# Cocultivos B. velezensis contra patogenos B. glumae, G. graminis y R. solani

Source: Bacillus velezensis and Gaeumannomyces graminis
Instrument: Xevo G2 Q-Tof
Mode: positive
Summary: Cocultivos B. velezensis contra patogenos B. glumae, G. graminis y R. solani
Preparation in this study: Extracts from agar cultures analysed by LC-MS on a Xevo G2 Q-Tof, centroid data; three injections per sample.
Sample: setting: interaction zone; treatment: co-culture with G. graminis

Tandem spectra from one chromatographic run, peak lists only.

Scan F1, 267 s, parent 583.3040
93.095|3.1
95.089|3.1
99.041|3.7
119.091|4.4
153.072|4.1
165.069|3.3
241.088|8.2
256.137|7.0
281.124|6.4
289.188|30.9
290.191|4.7
380.148|3.8
389.224|9.3
391.237|5.6
479.285|100.0
480.292|27.5
481.303|4.2
543.268|5.6

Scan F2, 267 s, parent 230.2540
66.048|4.3
67.058|5.8
77.043|26.0
80.027|3.9
88.021|4.5
95.052|44.3
96.055|3.9
105.029|5.2
105.039|5.5
107.059|6.6
108.027|17.3
108.034|4.0
119.012|3.6
123.045|12.4
127.057|5.5
128.060|5.1
131.060|3.4
146.071|6.3
151.044|100.0
151.870|6.4
152.046|13.6
169.060|4.3
174.067|3.4
189.083|3.9
201.027|5.5

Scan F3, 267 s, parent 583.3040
109.101|5.7
111.039|12.5
117.074|8.4
133.071|8.1
160.125|7.3
163.037|7.3
182.124|6.9
198.163|5.4
214.086|5.2
241.095|7.5
273.151|5.5
289.184|100.0
299.264|8.1
313.118|6.7
335.168|7.8
389.214|12.9
391.231|12.4
392.088|6.1
393.095|6.9
418.096|8.3
442.338|6.7
459.310|6.1
479.288|92.2
480.152|5.5
480.290|16.2
485.300|8.3
485.333|7.8
508.461|6.4

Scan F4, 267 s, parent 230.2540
65.043|4.2
77.044|26.4
78.047|19.8
88.024|8.2
91.058|6.5
93.039|5.5
95.053|35.6
105.035|9.1
106.042|7.3
107.048|9.3
107.068|4.2
108.019|12.7
117.075|9.5
122.043|4.2
123.049|7.1
129.043|9.5
129.073|13.8
134.103|6.4
140.056|4.7
142.087|4.7
151.045|100.0
152.042|24.0
153.068|5.6
159.075|5.1
167.086|5.1
203.094|9.3
215.098|12.4
215.113|5.1

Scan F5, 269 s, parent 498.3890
77.042|4.1
93.073|4.6
115.090|4.7
117.074|5.0
131.076|9.2
133.107|4.4
136.068|10.8
144.103|8.1
162.107|3.6
162.122|4.8
185.095|3.0
236.154|100.0
237.156|10.4
240.047|3.2
372.028|6.8
398.030|5.7
454.384|5.6
480.387|5.3
481.197|4.5
498.390|7.1

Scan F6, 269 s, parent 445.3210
81.071|28.3
91.057|65.2
93.072|30.7
97.068|25.5
105.075|75.3
107.089|22.0
117.074|48.9
119.091|27.9
128.067|21.2
129.074|21.0
131.089|52.8
132.092|18.2
133.106|33.5
143.097|25.9
145.104|98.6
147.119|19.0
156.093|22.2
157.105|36.2
159.121|40.8
170.112|30.5
173.133|20.4
183.125|43.6
184.124|21.0
185.132|40.6
186.135|44.0
194.106|37.4
197.131|18.6
445.317|100.0

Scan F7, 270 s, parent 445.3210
91.059|50.2
93.075|54.1
105.075|100.0
107.087|48.7
116.063|22.1
117.076|32.3
131.088|86.3
133.106|57.4
143.090|32.1
145.105|57.2
155.089|21.6
156.095|22.1
157.110|55.7
169.106|29.0
171.117|29.9
173.140|21.0
181.105|41.9
183.123|24.2
184.118|22.7
185.133|36.3
195.123|27.5
197.143|21.4
207.115|28.2
209.138|59.8
237.168|49.5
248.161|25.5
251.187|34.9
273.154|27.1

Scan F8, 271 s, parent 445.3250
81.077|28.1
93.073|36.3
95.087|27.1
105.073|35.8
117.069|30.3
119.090|51.8
131.091|23.1
133.108|30.6
143.090|32.6
145.105|94.0
147.123|78.0
155.091|31.3
157.106|49.2
159.122|22.4
169.103|23.6
170.096|20.9
181.109|39.3
183.119|33.4
184.124|54.0
192.103|22.1
193.108|33.3
195.118|52.5
196.121|28.1
223.154|28.4
237.171|28.1
238.174|24.4
348.821|29.9
445.326|100.0

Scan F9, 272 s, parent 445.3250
79.053|40.0
91.057|60.7
93.072|33.7
95.088|25.5
105.073|100.0
107.092|24.3
115.059|27.8
129.072|24.0
130.080|25.5
131.087|42.0
133.108|46.2
143.090|57.5
145.106|82.8
155.089|34.0
156.090|30.0
157.107|30.8
169.108|33.3
170.106|43.5
171.113|32.9
182.110|35.2
183.128|26.1
184.120|35.7
185.133|32.5
195.122|41.5
209.137|38.5
275.173|21.8
281.164|25.5
445.319|76.2

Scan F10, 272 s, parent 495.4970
86.099|2.1
91.058|1.6
93.073|1.5
95.088|1.9
104.113|2.1
112.083|4.0
115.088|2.1
126.098|3.1
130.087|1.9
140.105|1.9
145.101|2.0
153.076|1.5
184.082|4.2
212.246|6.2
213.089|1.5
213.245|3.2
224.242|1.5
229.252|1.5
236.152|13.7
266.253|21.0
267.260|2.0
273.083|3.6
284.260|5.7
284.306|1.5
349.157|2.0
407.234|1.6
414.002|1.8
495.498|100.0

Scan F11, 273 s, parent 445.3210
77.044|20.5
105.073|48.4
117.073|29.3
119.093|26.3
131.084|27.5
133.105|19.4
135.084|25.0
141.075|29.5
142.084|29.3
143.090|39.2
145.106|40.3
159.119|35.4
172.125|24.8
181.110|21.9
182.107|20.2
183.123|21.6
184.122|27.3
185.115|25.9
187.155|36.9
193.104|38.5
209.136|25.0
221.135|30.0
223.150|56.1
235.152|38.3
239.181|26.3
247.145|23.9
347.828|21.1
445.326|100.0

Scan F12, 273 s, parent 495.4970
86.098|1.9
93.073|2.1
101.930|1.4
104.110|4.9
105.109|1.3
106.077|1.4
124.085|2.4
125.002|2.4
125.048|1.7
132.107|2.2
136.070|1.4
140.109|3.7
141.123|2.1
154.116|4.5
184.080|7.8
185.140|2.4
212.241|8.7
220.220|1.5
236.161|11.9
254.921|1.4
266.156|1.7
266.254|11.4
284.271|3.7
297.100|2.0
367.351|2.7
397.433|1.4
453.504|1.5
495.497|100.0
